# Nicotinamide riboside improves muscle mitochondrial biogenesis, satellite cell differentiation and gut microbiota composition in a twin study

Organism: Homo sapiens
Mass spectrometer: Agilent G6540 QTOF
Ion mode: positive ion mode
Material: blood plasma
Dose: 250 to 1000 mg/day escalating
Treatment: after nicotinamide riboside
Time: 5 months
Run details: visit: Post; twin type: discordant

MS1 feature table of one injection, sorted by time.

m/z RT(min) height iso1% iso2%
162.125 7.28 4.9e2 - -
515.103 7.28 3.9e2 - -
84.080 7.29 2.1e3 - -
129.102 7.29 1.0e3 - -
347.138 7.30 1.1e3 - -
169.095 7.30 8.0e2 - -
191.077 7.30 6.2e2 - -
255.155 7.30 5.9e2 - -
272.233 7.30 5.7e2 - -
104.070 7.31 1.1e3 - -
364.340 7.31 7.0e2 - -
316.318 7.31 5.1e2 - -
584.473 7.31 5.1e2 - -
628.497 7.31 4.2e2 - -
492.117 7.31 3.8e2 - -
123.084 7.32 1.1e3 - -
196.145 7.32 4.3e2 - -
336.323 7.33 7.2e2 - -
364.344 7.33 4.4e2 - -
414.269 7.33 4.1e2 - -
658.505 7.33 3.9e2 - -
483.411 7.34 5.1e2 - -
266.222 7.34 4.5e2 - -
70.065 7.35 1.4e3 - -
308.291 7.35 6.1e2 - -
541.448 7.35 4.3e2 - -
707.488 7.36 5.0e2 - -
372.347 7.37 5.5e2 - -
158.963 7.37 4.1e2 - -
312.362 7.39 5.8e2 - -
174.953 7.39 4.3e2 - -
182.985 7.40 1.5e3 - -
279.160 7.40 4.3e2 - -
103.050 7.40 3.9e2 - -
312.326 7.41 5.3e2 - -
172.956 7.42 6.5e2 - -
165.112 7.42 6.1e2 - -
199.127 7.43 5.9e2 - -
413.265 7.43 5.8e2 - -
540.448 7.44 6.9e2 - -
377.326 7.44 6.2e2 - -
226.182 7.44 5.8e2 - -
571.461 7.44 4.4e2 - -
141.958 7.45 8.5e2 - -
276.120 7.47 2.2e3 - -
237.231 7.47 7.6e2 - -
384.401 7.48 5.8e2 - -
527.435 7.48 4.9e2 - -
157.132 7.49 5.1e2 - -
272.233 7.49 5.0e2 - -
123.055 7.50 4.4e2 - -
358.091 7.50 3.8e2 - -
64.016 7.52 1.2e3 - -
212.143 7.52 6.1e2 - -
111.055 7.52 3.9e2 - -
225.129 7.53 5.9e2 - -
199.131 7.53 5.8e2 - -
398.373 7.53 4.4e2 - -
257.222 7.53 3.9e2 - -
355.011 7.55 2.0e3 16 49
226.160 7.55 6.5e2 - -
359.007 7.56 8.5e2 - -
395.359 7.56 5.9e2 - -
169.059 7.56 4.3e2 - -
226.179 7.57 4.5e2 - -
110.009 7.59 2.4e3 - -
239.016 7.59 1.1e3 - -
152.036 7.60 1.5e3 - -
239.148 7.60 7.0e2 - -
112.006 7.60 6.9e2 - -
225.988 7.60 5.2e2 - -
311.314 7.60 4.5e2 - -
223.990 7.61 9.2e2 - -
111.010 7.61 5.8e2 - -
395.356 7.61 4.2e2 - -
240.018 7.61 4.1e2 - -
153.033 7.62 9.1e2 - -
203.065 7.62 5.3e2 - -
924.015 7.62 4.6e2 - -
316.323 7.65 5.6e2 - -
239.081 7.65 3.9e2 - -
279.159 7.66 6.0e2 - -
675.674 7.67 4.3e2 - -
699.024 7.68 7.9e2 - -
222.117 7.68 5.1e2 - -
658.511 7.68 4.6e2 - -
458.016 7.68 4.2e2 - -
370.999 7.69 1.4e3 32 47
719.004 7.69 5.3e2 - -
721.004 7.69 4.2e2 - -
308.293 7.70 6.7e2 - -
137.070 7.70 5.0e2 - -
350.326 7.71 8.6e2 - -
143.117 7.71 6.9e2 - -
199.132 7.71 6.7e2 - -
439.382 7.71 6.6e2 - -
142.097 7.71 5.7e2 - -
497.423 7.72 3.9e2 - -
244.191 7.73 8.9e2 - -
377.324 7.73 3.9e2 - -
229.200 7.74 5.8e2 - -
139.050 7.74 4.8e2 - -
244.264 7.74 4.3e2 - -
111.055 7.74 4.3e2 - -
162.111 7.74 3.9e2 - -
707.491 7.75 4.1e2 - -
193.142 7.76 9.1e2 - -
225.131 7.76 5.7e2 - -
273.252 7.76 4.6e2 - -
385.351 7.76 4.6e2 - -
336.318 7.77 6.3e2 - -
615.489 7.77 4.0e2 - -
165.112 7.78 4.5e2 - -
384.402 7.79 6.2e2 - -
483.408 7.80 5.9e2 - -
571.462 7.80 5.0e2 - -
312.326 7.80 4.9e2 - -
199.136 7.80 3.9e2 - -
243.288 7.81 6.7e2 - -
203.064 7.81 4.9e2 - -
424.363 7.83 9.2e2 - -
226.160 7.83 6.0e2 - -
347.016 7.83 5.4e2 - -
184.986 7.83 4.3e2 - -
512.415 7.84 1.1e3 - -
167.012 7.84 9.2e2 - -
229.198 7.84 5.2e2 - -
182.986 7.85 1.0e3 - -
469.391 7.85 5.4e2 - -
123.055 7.86 6.0e2 - -
600.467 7.86 5.5e2 - -
428.337 7.86 5.1e2 - -
372.346 7.86 4.0e2 - -
251.183 7.86 3.9e2 - -
227.155 7.86 3.9e2 - -
336.322 7.87 5.8e2 - -
116.071 7.87 3.8e2 - -
193.142 7.88 6.4e2 - -
112.039 7.88 5.1e2 - -
279.157 7.88 4.2e2 - -
227.175 7.90 6.9e2 - -
243.029 7.90 5.4e2 - -
156.077 7.91 6.3e2 - -
272.233 7.91 4.1e2 - -
364.340 7.92 7.0e2 - -
395.355 7.92 5.5e2 - -
384.350 7.93 9.2e2 - -
218.973 7.93 7.1e2 - -
308.913 7.93 6.9e2 - -
202.997 7.93 5.5e2 - -
453.398 7.93 4.5e2 - -
644.498 7.93 3.9e2 - -
263.087 7.94 2.1e3 - -
382.881 7.94 1.3e3 - -
675.677 7.94 6.7e2 - -
162.125 7.94 3.9e2 - -
475.835 7.94 3.9e2 - -
465.926 7.94 3.8e2 - -
366.909 7.95 1.3e3 - -
350.932 7.95 7.4e2 - -
387.836 7.95 7.3e2 - -
146.082 7.95 6.0e2 - -
240.905 7.95 5.7e2 - -
371.863 7.95 5.5e2 - -
169.061 7.95 5.2e2 - -
137.982 7.95 4.9e2 - -
502.829 7.95 4.6e2 - -
145.984 7.96 5.9e2 - -
276.965 7.96 5.3e2 - -
419.315 7.96 4.7e2 - -
226.180 7.96 4.6e2 - -
393.291 7.96 4.4e2 - -
262.885 7.97 6.1e2 - -
235.092 7.97 6.0e2 - -
243.287 7.97 5.2e2 - -
143.117 7.97 5.1e2 - -
157.169 7.97 4.7e2 - -
157.133 7.97 4.5e2 - -
282.281 7.97 3.8e2 - -
142.939 7.98 1.0e3 - -
313.870 7.98 5.9e2 - -
276.195 7.99 1.1e3 - -
234.947 7.99 6.3e2 - -
114.055 7.99 3.8e2 - -
279.157 8.01 5.4e2 - -
322.284 8.02 4.3e2 - -
394.165 8.03 1.0e3 - -
614.483 8.03 5.6e2 - -
147.075 8.03 4.9e2 - -
172.956 8.04 5.5e2 - -
141.959 8.07 6.3e2 - -
239.146 8.07 4.6e2 - -
212.144 8.08 5.7e2 - -
556.442 8.09 6.4e2 - -
218.978 8.10 8.0e2 - -
137.070 8.10 4.9e2 - -
103.050 8.10 4.7e2 - -
114.064 8.10 4.1e2 - -
340.352 8.12 3.8e2 - -
323.932 8.13 1.5e3 - -
188.918 8.13 7.4e2 - -
90.935 8.13 5.2e2 - -
359.903 8.14 1.5e3 - -
84.959 8.14 1.3e3 - -
412.863 8.14 5.6e2 - -
375.873 8.14 5.5e2 - -
413.270 8.14 4.8e2 - -
658.507 8.14 3.8e2 - -
318.876 8.15 2.1e3 - -
385.903 8.15 1.9e3 - -
344.876 8.15 1.8e3 - -
64.015 8.15 1.7e3 - -
474.835 8.15 1.5e3 - -
578.793 8.15 1.1e3 - -
708.749 8.15 5.7e2 - -
422.838 8.15 5.7e2 - -
413.265 8.15 5.6e2 - -
682.751 8.15 5.2e2 - -
557.845 8.15 4.9e2 - -
604.790 8.15 4.4e2 - -
208.170 8.15 4.4e2 - -
453.888 8.15 3.9e2 - -
288.290 8.16 1.3e3 - -
552.792 8.16 8.0e2 - -
350.328 8.16 7.4e2 - -
516.823 8.16 6.4e2 - -
259.939 8.16 4.1e2 - -
571.459 8.16 3.8e2 - -
386.864 8.17 9.7e2 - -
516.818 8.17 5.7e2 - -
239.148 8.17 5.4e2 - -
350.892 8.17 4.9e2 - -
364.959 8.17 4.0e2 - -
282.905 8.18 1.4e3 - -
168.122 8.18 6.7e2 - -
307.915 8.19 8.9e2 - -
350.326 8.19 8.3e2 - -
439.381 8.19 4.8e2 - -
454.853 8.20 5.1e2 - -
229.202 8.20 4.2e2 - -
480.799 8.20 4.0e2 - -
427.890 8.21 9.0e2 - -
226.157 8.21 5.6e2 - -
422.831 8.21 5.2e2 - -
271.917 8.21 5.1e2 - -
377.326 8.21 5.0e2 - -
193.973 8.22 7.5e2 - -
225.132 8.23 6.2e2 - -
235.000 8.26 1.7e3 - -
151.036 8.26 4.6e2 - -
165.111 8.26 4.1e2 - -
483.412 8.26 3.9e2 - -
384.348 8.27 7.8e2 - -
227.176 8.27 6.4e2 - -
658.516 8.27 3.8e2 - -
708.507 8.28 5.4e2 - -
139.051 8.28 5.3e2 - -
162.128 8.28 3.9e2 - -
157.133 8.30 5.1e2 - -
527.432 8.30 4.4e2 - -
312.361 8.31 5.8e2 - -
123.055 8.32 4.3e2 - -
428.340 8.32 3.8e2 - -
244.189 8.33 7.0e2 - -
145.986 8.34 8.4e2 - -
229.198 8.34 5.7e2 - -
90.935 8.34 3.8e2 - -
336.324 8.35 6.7e2 - -
111.056 8.35 5.2e2 - -
359.900 8.36 5.8e2 - -
600.467 8.36 5.0e2 - -
483.405 8.36 3.8e2 - -
380.337 8.37 7.7e2 - -
199.129 8.38 8.5e2 - -
145.077 8.38 4.3e2 - -
257.226 8.38 4.1e2 - -
378.980 8.39 1.4e3 - -
178.122 8.39 4.3e2 - -
644.492 8.39 3.8e2 - -
503.960 8.40 9.8e2 - -
439.382 8.40 5.3e2 - -
271.916 8.41 4.9e2 - -
462.934 8.41 4.3e2 - -
211.001 8.42 5.3e2 - -
308.294 8.42 5.3e2 - -
483.410 8.42 5.1e2 - -
237.234 8.42 4.9e2 - -
571.461 8.43 4.4e2 - -
162.124 8.43 4.2e2 - -
272.234 8.44 3.8e2 - -
124.086 8.45 1.4e3 - -
119.089 8.45 1.2e3 - -
212.144 8.45 6.5e2 - -
195.185 8.46 6.4e2 - -
137.071 8.46 3.9e2 - -
336.318 8.47 4.8e2 - -
279.161 8.47 4.2e2 - -
251.185 8.47 3.8e2 - -
152.947 8.48 8.1e2 - -
565.566 8.48 5.4e2 - -
168.122 8.48 5.4e2 - -
168.017 8.48 3.8e2 - -
165.112 8.49 7.3e2 - -
195.150 8.49 4.3e2 - -
340.350 8.49 4.2e2 - -
658.514 8.49 4.0e2 - -
239.149 8.49 3.9e2 - -
273.255 8.50 5.3e2 - -
428.335 8.50 4.1e2 - -
111.056 8.51 4.7e2 - -
384.405 8.52 6.7e2 - -
272.232 8.53 3.9e2 - -
212.144 8.54 6.9e2 - -
675.674 8.54 4.5e2 - -
151.035 8.57 5.4e2 - -
600.468 8.57 4.1e2 - -
239.084 8.59 4.5e2 - -
90.935 8.60 5.1e2 - -
377.325 8.60 4.0e2 - -
322.283 8.60 3.8e2 - -
316.321 8.62 4.5e2 - -
114.055 8.63 5.2e2 - -
123.055 8.63 5.1e2 - -
708.509 8.64 7.8e2 - -
129.102 8.64 5.5e2 - -
271.916 8.66 4.0e2 - -
244.191 8.67 9.4e2 - -
424.363 8.68 8.9e2 - -
275.933 8.69 6.1e2 - -
172.956 8.69 6.0e2 - -
168.122 8.69 4.6e2 - -
145.076 8.70 4.3e2 - -
162.124 8.70 4.0e2 - -
384.403 8.72 6.4e2 - -
308.294 8.73 4.5e2 - -
239.079 8.74 5.4e2 - -
527.432 8.74 4.0e2 - -
294.207 8.75 3.9e2 - -
147.055 8.75 3.9e2 - -
123.085 8.77 8.2e2 - -
325.200 8.77 5.3e2 - -
136.930 8.77 4.9e2 - -
114.091 8.77 4.5e2 - -
165.112 8.77 4.0e2 - -
437.345 8.79 7.3e2 - -
570.458 8.79 7.3e2 38 -
208.133 8.79 6.3e2 - -
227.176 8.79 5.8e2 - -
483.409 8.79 5.7e2 - -
199.132 8.79 5.7e2 - -
161.071 8.79 4.2e2 - -
229.199 8.80 4.6e2 - -
428.338 8.82 6.3e2 - -
322.286 8.82 4.2e2 - -
237.234 8.83 4.6e2 - -
395.353 8.83 3.8e2 - -
538.538 8.84 4.3e2 - -
177.957 8.85 6.4e2 - -
211.002 8.85 5.5e2 - -
143.117 8.86 6.9e2 - -
284.296 8.86 4.9e2 - -
358.366 8.86 4.1e2 - -
178.122 8.87 5.5e2 - -
496.418 8.87 5.5e2 - -
168.124 8.87 5.3e2 - -
279.159 8.87 5.3e2 - -
214.253 8.87 5.2e2 - -
372.347 8.87 3.8e2 - -
350.328 8.88 5.5e2 - -
255.942 8.89 6.2e2 - -
340.349 8.89 4.0e2 - -
336.324 8.90 6.0e2 - -
600.468 8.90 5.4e2 - -
272.235 8.90 5.1e2 - -
234.957 8.90 4.6e2 - -
111.055 8.91 5.4e2 - -
90.935 8.91 4.5e2 - -
237.231 8.91 4.4e2 - -
142.098 8.92 6.2e2 - -
203.063 8.92 5.9e2 - -
279.162 8.93 7.4e2 - -
139.050 8.93 4.3e2 - -
584.475 8.94 4.4e2 - -
393.288 8.94 4.0e2 - -
103.050 8.95 6.5e2 - -
172.957 8.96 4.8e2 - -
395.356 8.96 4.5e2 - -
151.036 8.96 4.1e2 - -
157.134 8.96 4.1e2 - -
316.321 8.97 5.2e2 - -
237.235 8.98 7.9e2 - -
308.292 8.99 4.1e2 - -
143.117 9.00 6.0e2 - -
124.039 9.00 4.3e2 - -
340.347 9.02 4.5e2 - -
239.081 9.03 4.7e2 - -
225.131 9.04 7.5e2 - -
137.070 9.04 5.2e2 - -
226.180 9.05 7.3e2 - -
226.159 9.05 5.7e2 - -
